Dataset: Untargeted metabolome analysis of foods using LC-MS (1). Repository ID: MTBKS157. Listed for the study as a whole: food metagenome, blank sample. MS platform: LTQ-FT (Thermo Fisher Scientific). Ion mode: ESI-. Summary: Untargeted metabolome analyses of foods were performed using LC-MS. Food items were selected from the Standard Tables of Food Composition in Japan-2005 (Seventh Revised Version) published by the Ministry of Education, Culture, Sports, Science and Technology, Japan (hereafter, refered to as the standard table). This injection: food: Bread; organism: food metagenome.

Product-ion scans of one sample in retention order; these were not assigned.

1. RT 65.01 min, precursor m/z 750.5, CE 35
* 690.6 [11%]
* 691.6 [27%]
* 692.6 [100%]

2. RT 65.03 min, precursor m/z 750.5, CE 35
* 690.3 [100%]

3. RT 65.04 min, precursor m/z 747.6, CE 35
* 687.8 [26%]
* 688.6 [100%]

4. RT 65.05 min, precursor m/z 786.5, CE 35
* 283.3 [6%]
* 415.3 [4%]
* 417.3 [7%]
* 419.3 [12%]
* 699.4 [100%]

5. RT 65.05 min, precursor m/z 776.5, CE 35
* 716.5 [100%]

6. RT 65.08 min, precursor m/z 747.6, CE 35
* 687.6 [21%]
* 688.6 [100%]

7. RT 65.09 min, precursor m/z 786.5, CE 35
* 283.3 [6%]
* 417.3 [5%]
* 419.4 [15%]
* 437.4 [5%]
* 699.4 [100%]

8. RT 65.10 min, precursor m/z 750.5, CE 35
* 690.8 [28%]
* 691.6 [100%]

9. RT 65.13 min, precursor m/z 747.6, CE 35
* 687.8 [27%]
* 688.6 [100%]

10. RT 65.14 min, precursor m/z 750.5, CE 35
* 690.5 [50%]
* 691.4 [100%]

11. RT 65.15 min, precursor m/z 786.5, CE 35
* 283.3 [7%]
* 415.3 [5%]
* 417.4 [8%]
* 419.4 [20%]
* 420.4 [8%]
* 437.4 [6%]
* 699.5 [100%]
* 700.4 [98%]

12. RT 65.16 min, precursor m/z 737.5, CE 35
* 687.7 [100%]

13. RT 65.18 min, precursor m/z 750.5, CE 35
* 690.8 [33%]
* 691.6 [100%]

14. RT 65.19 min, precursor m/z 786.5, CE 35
* 281.3 [5%]
* 283.4 [6%]
* 415.3 [5%]
* 417.4 [6%]
* 418.6 [4%]
* 419.4 [14%]
* 420.3 [7%]
* 699.4 [100%]
* 700.4 [84%]

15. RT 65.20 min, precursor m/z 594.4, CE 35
* 534.4 [100%]
* 548.4 [7%]

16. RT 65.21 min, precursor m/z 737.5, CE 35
* 687.6 [100%]

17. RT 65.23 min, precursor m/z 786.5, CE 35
* 417.4 [6%]
* 419.3 [14%]
* 420.3 [5%]
* 437.3 [4%]
* 699.5 [100%]
* 700.4 [52%]

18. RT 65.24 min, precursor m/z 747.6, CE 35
* 688.1 [7%]
* 688.9 [15%]
* 689.7 [100%]

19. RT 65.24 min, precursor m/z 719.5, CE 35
* 659.6 [100%]

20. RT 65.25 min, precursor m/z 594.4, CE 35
* 533.9 [11%]
* 534.5 [100%]
* 548.1 [9%]

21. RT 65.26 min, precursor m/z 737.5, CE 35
* 687.6 [100%]

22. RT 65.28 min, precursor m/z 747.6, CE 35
* 688.7 [14%]
* 689.6 [100%]

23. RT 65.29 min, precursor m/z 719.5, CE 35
* 659.6 [100%]

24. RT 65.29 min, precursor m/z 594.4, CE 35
* 534.3 [100%]
* 548.3 [6%]

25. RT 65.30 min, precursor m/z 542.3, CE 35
* 482.3 [100%]

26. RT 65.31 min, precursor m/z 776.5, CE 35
* 687.7 [16%]
* 716.4 [16%]
* 717.5 [100%]

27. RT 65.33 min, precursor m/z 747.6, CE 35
* 687.6 [100%]

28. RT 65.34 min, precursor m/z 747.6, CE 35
* 688.6 [11%]
* 689.6 [100%]

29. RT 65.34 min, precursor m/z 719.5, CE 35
* 659.6 [100%]

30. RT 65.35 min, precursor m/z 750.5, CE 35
* 691.6 [16%]
* 692.6 [100%]

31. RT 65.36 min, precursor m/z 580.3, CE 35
* 520.3 [100%]

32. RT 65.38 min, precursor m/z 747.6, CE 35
* 687.6 [100%]

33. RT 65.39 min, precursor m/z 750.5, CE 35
* 689.8 [40%]
* 690.5 [100%]

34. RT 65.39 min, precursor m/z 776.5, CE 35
* 716.6 [100%]

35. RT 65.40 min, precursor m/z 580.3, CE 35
* 520.3 [100%]

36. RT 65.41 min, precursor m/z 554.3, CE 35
* 494.3 [100%]

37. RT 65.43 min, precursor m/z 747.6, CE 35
* 687.6 [100%]

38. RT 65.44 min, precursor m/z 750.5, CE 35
* 689.7 [26%]
* 690.5 [100%]

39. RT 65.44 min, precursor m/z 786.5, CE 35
* 283.4 [7%]
* 417.3 [6%]
* 419.3 [16%]
* 437.4 [6%]
* 699.4 [100%]

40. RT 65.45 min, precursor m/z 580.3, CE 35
* 520.3 [100%]
